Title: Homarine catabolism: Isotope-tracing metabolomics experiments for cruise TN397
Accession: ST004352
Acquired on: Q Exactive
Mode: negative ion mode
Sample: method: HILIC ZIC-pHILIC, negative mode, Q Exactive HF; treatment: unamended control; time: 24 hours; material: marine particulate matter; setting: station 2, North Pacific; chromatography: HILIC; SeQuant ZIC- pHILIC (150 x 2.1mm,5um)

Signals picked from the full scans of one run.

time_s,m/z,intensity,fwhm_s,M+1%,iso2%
780,160.0509,6.8e4,7,-,-
780,243.0180,5.1e4,7,-,-
783,122.0350,2.3e5,14,-,-
783,99.0189,1.6e5,18,-,-
783,134.0714,9.8e4,19,-,-
783,135.0554,8.0e4,30,-,-
783,187.0620,6.7e4,63,-,-
783,164.0459,6.1e4,26,-,-
783,120.0193,5.9e4,28,-,-
784,202.0731,6.2e4,18,-,-
785,135.9700,4.7e4,57,-,-
786,61.0012,3.1e5,9,-,-
786,216.0890,5.9e4,36,-,-
786,112.0142,4.8e4,24,-,-
787,415.1463,8.1e4,11,-,-
787,116.0343,4.4e4,9,-,-
788,110.0237,4.5e4,25,-,-
790,157.1227,1.4e5,193,-,-
790,181.0137,5.6e4,12,-,-
792,87.0440,2.8e5,89,-,-
793,160.0621,5.6e4,24,-,-
793,184.0625,4.8e4,25,-,-
793,104.0243,4.7e4,19,-,-
793,68.0242,4.6e4,8,-,-
794,131.0339,3.0e5,10,-,-
797,171.1384,6.7e4,79,-,-
797,113.0234,6.2e4,19,-,-
797,112.0394,5.4e4,25,-,-
798,122.0350,1.9e5,9,-,-
798,89.0233,1.6e5,40,-,-
798,61.0359,1.0e5,47,-,-
798,61.0049,8.3e4,17,-,-
798,228.0697,4.7e4,33,-,-
799,95.9750,4.8e4,8,-,-
800,116.0343,4.5e4,18,-,-
801,214.0806,9.8e4,42,-,-
801,61.0271,8.8e4,11,-,-
801,322.0449,7.3e4,8,-,-
801,174.9540,4.7e4,6,-,-
802,160.0508,6.5e4,29,-,-
803,122.0350,2.8e5,3,-,-
803,130.0401,2.6e5,5,-,-
803,131.0355,2.3e5,4,-,-
803,159.0669,2.0e5,5,-,-
803,90.0087,1.6e5,35,-,-
803,175.0619,1.5e5,5,-,-
803,198.0781,1.1e5,4,-,-
803,146.0352,7.3e4,56,-,-
803,164.0822,5.3e4,8,-,-
803,150.0300,5.1e4,12,-,-
803,110.0237,4.6e4,13,-,-
804,61.0025,1.5e5,10,-,-
806,103.0026,4.3e5,11,-,-
806,107.0358,3.0e5,4,12,-
808,115.0027,1.6e5,19,-,-
809,76.9868,8.9e4,9,-,-
812,152.9704,5.3e4,26,-,-
813,100.9845,1.4e5,220,-,-
819,110.0430,6.8e4,73,-,-
819,68.0242,6.1e4,8,-,-
819,137.0460,5.0e4,8,-,-
819,160.0621,4.7e4,7,-,-
819,135.0667,4.5e4,10,-,-
819,164.0822,4.5e4,14,-,-
820,61.0012,3.4e5,8,-,-
820,61.0269,8.6e4,31,-,-
820,112.0393,4.7e4,35,-,-
822,121.0509,2.9e5,13,-,-
822,110.0349,2.6e5,58,-,-
822,66.0085,2.6e5,4,-,-
822,131.0355,2.5e5,60,-,-
822,124.0506,2.2e5,7,-,-
822,84.0192,1.1e5,7,-,-
822,213.0737,9.0e4,12,-,-
822,161.0459,8.0e4,31,-,-
822,173.0462,6.5e4,28,-,-
822,150.0301,6.4e4,26,-,-
822,259.0228,5.5e4,32,-,-
822,162.0779,4.6e4,25,-,-
822,120.0193,4.5e4,17,-,-
823,122.0349,2.3e5,8,-,-
823,144.0559,8.2e4,28,-,-
823,145.0135,4.9e4,4,-,-
823,95.0603,4.5e4,16,-,-
826,158.0465,4.6e4,21,-,-
827,194.9056,5.3e4,11,-,-
828,289.0335,5.1e4,25,-,-
829,241.0120,1.4e5,7,-,-
832,61.0045,7.0e4,42,-,-
833,88.0393,4.4e4,17,-,-
834,179.0555,2.8e5,10,-,-
834,139.0504,6.0e4,29,-,-
834,140.0456,7.3e4,16,-,-
834,175.0354,4.9e4,8,-,-
835,132.0293,7.4e4,15,-,-
836,202.0730,6.5e4,5,-,-
836,133.0591,6.2e4,10,-,-
837,61.0366,8.4e4,46,-,-
839,61.0174,3.7e5,5,-,-
841,162.0778,4.6e4,14,-,-
842,122.0349,2.3e5,25,-,-
845,206.9521,7.5e4,57,-,-
846,211.9120,4.7e4,8,-,-
847,61.0175,3.9e5,5,-,-
848,200.9860,7.4e4,9,-,-
848,190.0730,5.9e4,32,-,-
848,140.9647,1.3e5,111,-,-
850,99.0189,1.7e5,72,-,-
851,134.9810,1.1e5,87,-,-
852,133.9842,1.0e5,48,-,-
852,76.0028,7.3e4,15,-,-
853,168.9806,1.9e5,10,-,-
854,61.0011,3.5e5,7,-,-
855,139.0504,6.0e4,13,-,-
855,180.9576,5.9e4,12,-,-
856,118.0400,1.8e5,42,-,-
856,147.0668,1.3e5,11,-,-
856,135.0554,6.2e4,18,-,-
856,94.0035,5.6e4,7,-,-
857,120.0557,2.5e5,33,-,-
857,133.0510,1.8e5,55,-,-
857,259.0228,8.2e4,21,-,-
857,61.0273,7.4e4,7,-,-
857,61.0367,5.1e4,14,-,-
858,75.9935,1.8e5,134,-,-
858,190.9744,8.7e4,56,-,-
858,100.0029,5.6e4,61,-,-
858,161.0825,5.0e4,39,-,-
859,132.9834,3.2e5,93,-,-
859,148.9610,1.9e5,71,-,-
859,172.9762,8.1e4,70,-,-
860,76.9902,2.3e5,120,-,-
860,130.0401,1.9e5,12,-,-
860,223.0458,1.2e5,9,-,-
860,162.0778,5.0e4,10,-,-
860,191.9750,4.5e4,7,-,-
861,116.0244,8.8e4,16,-,-
861,113.0346,7.7e4,17,-,-
861,166.0615,6.6e4,11,-,-
861,72.0079,6.4e4,18,-,-
861,92.0324,5.8e4,61,-,-
861,108.0386,5.6e4,48,-,-
861,214.0813,8.7e4,10,-,-
863,156.9424,6.3e4,89,-,-
863,194.9056,5.0e4,22,-,-
864,120.0193,5.6e4,37,-,-
865,122.0349,2.0e5,9,-,-
865,61.0270,8.9e4,34,-,-
865,190.0730,5.3e4,4,-,-
869,86.0236,2.5e5,120,-,-
870,66.0085,2.3e5,5,-,-
871,118.9410,4.1e5,4,-,-
871,138.9367,2.1e5,3,-,-
873,96.7119,3.4e5,4,-,-
873,232.8742,3.4e5,5,-,-
874,100.9591,5.2e5,16,-,-
875,390.8627,4.6e5,11,-,-
876,61.1154,4.8e5,31,-,-
876,315.8652,3.8e5,18,-,-
878,226.9113,3.8e5,13,-,-
878,97.0293,3.7e5,7,-,-
879,158.0075,4.7e5,39,-,-
879,88.0029,3.7e5,27,-,-
881,96.8699,4.0e5,11,-,-
881,226.0541,3.7e5,22,-,-
884,74.0236,4.8e5,19,-,-
884,407.8886,2.0e5,5,-,-
885,73.0284,3.1e5,18,-,-
885,213.0730,3.0e5,11,-,-
885,96.8882,2.6e5,10,-,-
886,93.0335,4.3e5,10,-,-
886,76.9688,3.1e5,9,-,-
888,95.9791,2.6e5,31,-,-
890,96.9773,5.1e5,9,-,-
891,61.0270,1.8e5,6,-,-
893,138.9367,2.3e5,12,-,-
893,143.1069,2.1e5,7,-,-
894,152.9168,4.9e5,32,-,-
894,137.9399,3.1e5,17,-,-
894,88.9869,2.2e5,6,-,-
895,115.0754,4.7e5,855,-,-
895,122.0350,3.8e5,21,-,-
895,121.0509,2.6e5,14,-,-
896,249.9768,3.6e5,129,-,-
896,129.0911,1.7e5,16,-,-
900,85.0283,9.7e4,49,-,-
903,214.0801,9.7e4,23,-,-
905,184.9757,1.9e5,9,-,-
905,166.0537,1.8e5,179,-,-
905,117.0911,5.2e4,17,-,-
907,191.0193,3.3e5,15,-,-
907,61.0270,8.1e4,25,-,-
907,228.0698,5.7e4,5,-,-
907,89.9903,5.2e4,12,-,-
911,133.0510,2.5e5,31,-,-
911,228.0889,5.7e4,5,-,-
914,122.0350,3.9e5,14,-,-
914,128.9670,1.5e5,18,-,-
914,193.0728,4.9e4,15,-,-
915,171.1384,5.9e4,48,-,-
918,61.0042,9.2e4,8,-,-
919,61.0013,2.6e5,13,-,-
920,92.9588,6.6e4,12,-,-
920,82.9598,5.0e4,11,-,-
920,211.9120,4.8e4,10,-,-
922,97.0396,3.0e5,26,-,-
922,97.0032,5.1e4,14,-,-
922,96.9703,4.6e4,4,-,-
923,121.0591,4.5e4,22,-,-
924,117.0198,8.1e4,9,-,-
925,161.0826,8.7e4,7,-,-
925,210.9080,6.2e4,40,-,-
925,141.0296,5.1e4,25,-,-
925,158.0352,4.4e4,9,-,-
926,150.0665,2.9e5,31,-,-
926,189.0404,6.1e4,12,-,-
926,169.0513,4.8e4,18,-,-
928,61.0174,4.7e5,6,-,-
929,112.9982,1.5e5,50,-,-
929,173.0085,7.7e4,9,-,-
929,135.9700,4.9e4,27,-,-
931,141.0007,9.3e4,25,-,-
931,176.9320,6.7e4,49,-,-
932,107.0433,3.5e5,33,-,-
932,72.9919,9.5e4,108,-,-
933,115.0138,6.5e4,32,-,-
933,155.0355,5.0e4,14,-,-
933,154.0614,5.0e4,18,-,-
933,159.0304,4.6e4,29,-,-
934,114.0550,4.4e4,9,-,-
938,228.0697,4.8e4,16,-,-
938,215.0095,4.5e4,11,-,-
939,105.0447,5.3e5,42,-,-
940,107.0240,4.2e5,10,-,-
940,97.0396,4.0e5,39,-,-
940,133.0510,3.9e5,34,-,-
940,111.0553,3.8e5,9,-,-
940,175.0242,2.5e5,10,-,-
940,202.0731,1.4e5,39,-,-
940,127.0503,1.3e5,31,-,-
940,61.0270,1.0e5,27,-,-
940,115.0503,6.3e4,53,-,-
940,118.0036,4.8e4,23,-,-
940,199.1699,4.4e4,24,-,-
942,116.9275,4.3e5,10,-,-
943,66.0166,5.5e4,14,-,-
943,121.0591,4.8e4,64,-,-
944,238.8700,1.2e5,14,-,-
944,162.8926,5.5e4,12,-,-
944,180.0773,5.1e4,10,-,-
945,234.8722,9.4e4,14,-,-
945,61.0368,8.0e4,13,-,-
945,68.0243,5.6e4,32,-,-
946,242.8728,5.7e4,14,-,-
946,156.8941,4.9e4,8,-,-
946,114.0550,4.4e4,9,-,-
947,90.0086,4.0e5,29,-,-
947,107.0240,3.4e5,4,-,-
947,119.0353,6.5e4,45,-,-
947,160.8920,4.6e4,18,-,-
948,122.0349,5.1e5,10,-,-
948,240.8709,1.3e5,17,-,-
948,150.0301,9.7e4,32,-,-
948,116.0343,7.9e4,25,-,-
949,160.0509,1.6e5,63,-,-
949,95.0603,7.6e4,24,-,-
949,156.9423,6.6e4,41,-,-
949,236.8703,5.5e4,13,-,-
949,211.0736,5.2e4,16,-,-
949,148.0621,5.1e4,26,-,-
949,239.8714,5.0e4,11,-,-
950,237.8710,1.0e5,14,-,-
950,214.0808,9.1e4,10,-,-
950,205.1595,6.8e4,60,-,-
951,135.0667,9.3e4,29,-,-
951,93.0002,5.3e4,27,-,-
951,146.0463,5.0e4,30,-,-
952,194.9304,7.7e4,41,-,-
953,186.0780,2.2e5,69,-,-
953,96.0556,2.0e5,52,-,-
953,210.0783,9.8e4,20,-,-
953,200.0938,9.3e4,68,-,-
953,126.0299,6.7e4,66,-,-
953,205.0729,6.4e4,35,-,-
953,92.9588,5.6e4,23,-,-
953,168.0772,4.5e4,15,-,-
954,171.0670,3.7e5,69,12,-
954,159.0669,3.4e5,68,-,-
954,67.0289,2.4e5,70,-,-
954,149.0461,2.3e5,68,-,-
954,94.0287,1.9e5,68,-,-
954,198.0782,1.7e5,67,-,-
954,119.0605,1.1e5,23,-,-
954,160.0621,1.1e5,31,-,-
954,164.0822,9.5e4,61,-,-
954,184.0623,9.2e4,40,-,-
954,132.0194,8.4e4,66,-,-
954,142.0402,7.4e4,65,-,-
954,204.0887,7.0e4,63,-,-
954,225.0892,6.8e4,32,-,-
954,172.9573,5.8e4,47,-,-
954,199.0621,4.9e4,49,-,-
954,185.0463,4.8e4,8,-,-
954,188.0937,4.6e4,10,-,-
955,61.0175,4.4e5,6,-,-
955,118.0400,4.2e5,96,-,-
955,121.0397,2.8e5,76,-,-
955,147.0668,2.8e5,68,-,-
955,89.0134,2.1e5,78,-,-
955,116.0244,2.1e5,46,-,-
955,177.0776,2.0e5,70,-,-
955,119.0241,1.8e5,24,-,-
955,146.0352,1.4e5,14,-,-
955,135.0554,1.3e5,81,-,-
955,190.0730,1.2e5,43,-,-
955,92.0324,1.2e5,71,-,-
955,161.0826,1.0e5,33,-,-
955,117.0197,1.0e5,24,-,-
955,110.0237,8.7e4,14,-,-
955,179.0569,8.7e4,59,-,-
955,174.0779,8.3e4,15,-,-
955,158.0352,6.9e4,9,-,-
955,158.0716,6.3e4,58,-,-
955,172.0510,4.6e4,22,-,-
955,211.9121,4.6e4,17,-,-
955,203.0570,4.5e4,21,-,-
956,163.0618,5.1e5,29,-,-
956,90.0086,4.6e5,16,-,-
956,157.0512,3.6e5,68,-,-
956,162.0666,2.7e5,68,-,-
956,137.0347,2.0e5,80,-,-
956,108.0556,1.7e5,48,-,-
956,133.0398,1.7e5,40,-,-
956,173.0826,1.6e5,31,-,-
956,165.0775,1.0e5,24,-,-
956,185.0827,1.0e5,7,-,-
956,115.0292,7.0e4,39,-,-
956,196.0625,6.2e4,30,-,-
956,149.0541,6.1e4,40,-,-
956,93.0276,5.3e4,62,-,-
956,112.0505,4.6e4,18,-,-
957,61.9982,1.2e5,136,-,-
957,176.0823,6.6e4,70,-,-
957,168.0409,5.5e4,22,-,-
957,92.0260,5.1e4,9,-,-
957,155.0454,4.6e4,17,-,-
957,113.0346,1.6e5,78,-,-
957,123.0302,5.4e4,28,-,-
958,139.0504,1.3e5,43,-,-
958,129.0912,1.2e5,52,-,-
958,147.0304,8.6e4,21,-,-
958,167.0569,5.2e4,21,-,-
960,76.0028,2.1e5,70,-,-
960,177.0412,5.3e4,33,-,-
961,132.0387,4.6e4,20,-,-
962,107.0240,3.9e5,40,-,-
962,120.0193,1.3e5,57,-,-
962,135.0303,1.1e5,70,-,-
962,188.0574,7.7e4,48,-,-
962,61.0368,6.7e4,11,-,-
962,85.0396,5.4e4,59,-,-
963,108.0193,3.7e5,70,-,-
963,61.0271,9.4e4,27,-,-
963,151.0617,9.2e4,29,-,-
963,156.0560,8.2e4,44,-,-
963,203.0935,7.7e4,53,-,-
963,158.0352,5.7e4,20,-,-
963,239.1054,4.7e4,17,-,-
965,96.0192,6.5e4,50,-,-
965,164.0652,4.5e4,17,-,-
967,92.0130,4.6e4,11,-,-
968,146.0715,1.9e5,67,-,-
968,134.0715,1.8e5,75,-,-
968,110.0430,1.4e5,73,-,-
968,146.0545,8.2e4,60,-,-
968,155.0355,7.3e4,38,-,-
968,137.0711,5.9e4,25,-,-
969,61.0018,1.9e5,7,-,-
969,166.0616,1.3e5,52,-,-
969,191.0570,7.9e4,11,-,-
969,243.0999,6.4e4,37,-,-
969,230.1049,5.6e4,16,-,-
969,94.9920,5.1e4,21,-,-
970,100.0393,1.3e5,71,-,-
970,191.0933,7.7e4,11,-,-
970,214.0807,7.7e4,23,-,-
970,61.0431,5.1e4,9,-,-
971,158.0465,9.3e4,14,-,-
971,123.0383,5.1e4,20,-,-
972,147.0556,6.0e4,29,-,-
972,211.0735,5.3e4,18,-,-
974,110.0349,5.1e5,70,-,-
974,123.0554,5.1e5,99,-,-
974,90.0086,4.8e5,39,-,-
974,175.0619,3.1e5,73,-,-
974,111.0189,2.4e5,69,-,-
974,173.0462,1.4e5,63,-,-
974,138.0300,1.1e5,54,-,-
974,183.0671,9.0e4,39,-,-
974,200.0574,6.6e4,42,-,-
